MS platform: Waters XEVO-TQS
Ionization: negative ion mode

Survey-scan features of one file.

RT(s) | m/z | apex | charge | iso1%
408 | 339.357 | 1.3e8 | - | -
408 | 339.293 | 1.3e8 | - | -
408 | 339.229 | 1.3e8 | - | -
416 | 451.916 | 5.6e7 | - | -
418 | 540.524 | 1.3e8 | - | -
418 | 540.460 | 1.3e8 | - | -
418 | 540.396 | 1.3e8 | - | -
418 | 540.332 | 1.3e8 | - | -
418 | 540.268 | 1.3e8 | - | -
418 | 540.204 | 1.3e8 | - | -
418 | 540.140 | 1.3e8 | - | -
418 | 540.076 | 1.3e8 | - | -
418 | 540.012 | 1.3e8 | - | -
418 | 539.884 | 1.3e8 | - | -
418 | 539.948 | 1.3e8 | - | -
418 | 540.588 | 1.3e8 | - | -
418 | 539.820 | 1.3e8 | - | -
418 | 540.716 | 1.3e8 | - | -
418 | 540.652 | 1.3e8 | - | -
418 | 540.780 | 1.2e8 | - | -
418 | 539.756 | 1.2e8 | - | -
418 | 540.844 | 1.0e8 | - | -
418 | 540.908 | 9.1e7 | - | -
418 | 540.972 | 8.2e7 | - | -
418 | 541.100 | 7.1e7 | - | -
418 | 541.228 | 7.0e7 | - | -
418 | 541.164 | 6.9e7 | - | -
418 | 541.293 | 6.8e7 | - | -
418 | 541.549 | 5.7e7 | - | -
418 | 480.151 | 5.7e7 | - | -
418 | 480.215 | 5.7e7 | - | -
418 | 480.407 | 5.6e7 | - | -
418 | 479.958 | 5.1e7 | - | -
418 | 480.343 | 5.0e7 | - | -
418 | 541.613 | 4.5e7 | - | -
451 | 568.246 | 1.1e8 | - | -
451 | 568.438 | 1.1e8 | - | -
451 | 568.182 | 1.1e8 | - | -
451 | 568.310 | 1.0e8 | - | -
451 | 568.374 | 1.0e8 | - | -
451 | 568.502 | 9.8e7 | - | -
451 | 568.118 | 9.2e7 | - | -
451 | 567.990 | 8.5e7 | - | -
451 | 568.566 | 8.4e7 | - | -
451 | 568.054 | 8.1e7 | - | -
451 | 568.630 | 7.2e7 | - | -
451 | 567.926 | 7.2e7 | - | -
451 | 567.862 | 6.8e7 | - | -
451 | 568.694 | 6.0e7 | - | -
451 | 568.758 | 6.0e7 | - | -
451 | 567.797 | 5.7e7 | - | -
451 | 568.822 | 5.2e7 | - | -
451 | 568.886 | 4.0e7 | - | -
451 | 569.014 | 3.2e7 | - | -
451 | 569.462 | 3.0e7 | - | -
451 | 569.334 | 2.8e7 | - | -
459 | 326.615 | 1.3e8 | - | -
459 | 326.551 | 5.4e7 | - | -
461 | 326.679 | 1.3e8 | - | -
461 | 327.256 | 1.3e8 | - | -
465 | 303.565 | 1.3e8 | - | -
465 | 303.501 | 1.3e8 | - | -
465 | 303.437 | 1.3e8 | - | -
465 | 303.373 | 1.3e8 | - | -
465 | 303.309 | 1.3e8 | - | -
465 | 303.245 | 1.3e8 | - | -
465 | 303.116 | 1.3e8 | - | -
465 | 303.052 | 1.3e8 | - | -
465 | 302.988 | 1.3e8 | - | -
465 | 302.924 | 1.3e8 | - | -
465 | 302.860 | 1.3e8 | - | -
465 | 302.796 | 1.3e8 | - | -
465 | 302.732 | 1.3e8 | - | -
465 | 303.181 | 1.3e8 | - | -
467 | 714.788 | 2.9e7 | - | -
469 | 329.369 | 1.3e8 | - | -
469 | 329.305 | 1.3e8 | - | -
469 | 328.984 | 1.3e8 | - | -
469 | 329.241 | 1.3e8 | - | -
469 | 329.177 | 1.3e8 | - | -
469 | 329.048 | 1.3e8 | - | -
469 | 279.105 | 1.3e8 | - | -
469 | 279.169 | 1.3e8 | - | -
469 | 279.233 | 1.3e8 | - | -
469 | 279.297 | 1.3e8 | - | -
469 | 279.361 | 1.3e8 | - | -
469 | 278.913 | 1.3e8 | - | -
469 | 278.977 | 1.3e8 | - | -
469 | 279.041 | 1.3e8 | - | -
469 | 279.617 | 1.3e8 | - | -
469 | 279.425 | 1.3e8 | - | -
469 | 279.489 | 1.3e8 | - | -
469 | 279.553 | 1.3e8 | - | -
469 | 278.721 | 1.3e8 | - | -
469 | 278.849 | 1.3e8 | - | -
469 | 278.785 | 1.3e8 | - | -
469 | 329.113 | 1.3e8 | - | -
469 | 328.920 | 1.3e8 | - | -
469 | 328.792 | 1.3e8 | - | -
469 | 328.856 | 1.3e8 | - | -
469 | 278.657 | 1.2e8 | - | -
469 | 328.728 | 9.1e7 | - | -
469 | 329.625 | 8.9e7 | - | -
469 | 714.468 | 5.0e7 | - | -
469 | 714.340 | 4.6e7 | - | -
469 | 714.660 | 3.6e7 | - | -
469 | 714.020 | 3.4e7 | - | -
469 | 714.724 | 3.4e7 | - | -
469 | 714.980 | 3.0e7 | - | -
471 | 714.404 | 4.4e7 | - | -
471 | 714.532 | 4.3e7 | - | -
471 | 714.148 | 3.9e7 | - | -
471 | 714.212 | 3.9e7 | - | -
473 | 714.276 | 4.5e7 | - | -
485 | 338.973 | 4.5e7 | - | -
487 | 255.413 | 1.3e8 | - | -
487 | 255.349 | 1.3e8 | - | -
487 | 255.285 | 1.3e8 | - | -
487 | 255.157 | 1.3e8 | - | -
487 | 255.477 | 1.3e8 | - | -
489 | 178.828 | 3.4e7 | - | -
489 | 178.764 | 3.3e7 | - | -
489 | 178.892 | 3.2e7 | - | -
489 | 178.636 | 2.9e7 | - | -
496 | 475.093 | 6.0e7 | - | -
496 | 475.221 | 5.2e7 | - | -
496 | 475.285 | 5.1e7 | - | -
496 | 475.157 | 5.0e7 | - | -
496 | 475.349 | 4.9e7 | - | -
496 | 475.413 | 4.4e7 | - | -
496 | 521.253 | 4.4e7 | - | -
496 | 521.445 | 4.3e7 | - | -
496 | 475.029 | 4.2e7 | - | -
496 | 475.477 | 4.1e7 | - | -
496 | 475.541 | 3.9e7 | - | -
496 | 474.965 | 3.9e7 | - | -
496 | 521.061 | 3.8e7 | - | -
496 | 521.189 | 3.8e7 | - | -
496 | 474.837 | 3.8e7 | - | -
496 | 474.901 | 3.7e7 | - | -
496 | 521.381 | 3.7e7 | - | -
496 | 475.605 | 3.5e7 | - | -
496 | 521.510 | 3.5e7 | - | -
496 | 474.772 | 3.1e7 | - | -
496 | 475.669 | 2.8e7 | - | -
498 | 828.420 | 4.1e7 | - | -
500 | 802.237 | 5.9e7 | - | -
500 | 802.557 | 5.8e7 | - | -
500 | 830.789 | 5.2e7 | - | -
500 | 802.109 | 5.2e7 | - | -
500 | 802.685 | 5.1e7 | - | -
500 | 802.173 | 5.0e7 | - | -
500 | 802.749 | 4.5e7 | - | -
500 | 828.485 | 4.0e7 | - | -
500 | 828.356 | 3.8e7 | - | -
500 | 828.292 | 3.8e7 | - | -
500 | 828.548 | 3.7e7 | - | -
500 | 803.453 | 3.6e7 | - | -
500 | 828.612 | 3.6e7 | - | -
500 | 802.877 | 3.5e7 | - | -
500 | 714.084 | 3.4e7 | - | -
500 | 740.203 | 3.3e7 | - | -
500 | 740.331 | 3.2e7 | - | -
500 | 740.139 | 3.2e7 | - | -
500 | 828.164 | 3.1e7 | - | -
500 | 740.267 | 3.0e7 | - | -
500 | 828.677 | 2.9e7 | - | -
500 | 714.852 | 2.9e7 | - | -
500 | 740.523 | 2.9e7 | - | -
500 | 740.587 | 2.9e7 | - | -
500 | 828.100 | 2.8e7 | - | -
502 | 830.725 | 6.4e7 | - | -
502 | 802.365 | 6.3e7 | - | -
502 | 802.429 | 6.3e7 | - | -
502 | 802.493 | 6.2e7 | - | -
502 | 802.301 | 6.1e7 | - | -
502 | 802.045 | 4.2e7 | - | -
502 | 714.596 | 3.9e7 | - | -
502 | 803.069 | 3.7e7 | - | -
502 | 803.197 | 3.6e7 | - | -
502 | 803.261 | 3.5e7 | - | -
502 | 740.395 | 3.4e7 | - | -
502 | 801.981 | 3.2e7 | - | -
502 | 740.459 | 3.1e7 | - | -
502 | 828.228 | 3.0e7 | - | -
502 | 803.517 | 2.8e7 | - | -
502 | 740.715 | 2.8e7 | - | -
504 | 802.621 | 5.6e7 | - | -
504 | 831.557 | 4.1e7 | - | -
504 | 802.813 | 4.0e7 | - | -
504 | 803.005 | 3.5e7 | - | -
504 | 802.941 | 3.5e7 | - | -
506 | 803.581 | 3.0e7 | - | -
508 | 790.394 | 1.3e8 | - | -
508 | 790.458 | 1.3e8 | - | -
508 | 803.325 | 3.6e7 | - | -
508 | 803.133 | 3.5e7 | - | -
508 | 803.389 | 3.5e7 | - | -
510 | 790.074 | 1.3e8 | - | -
510 | 790.138 | 1.3e8 | - | -
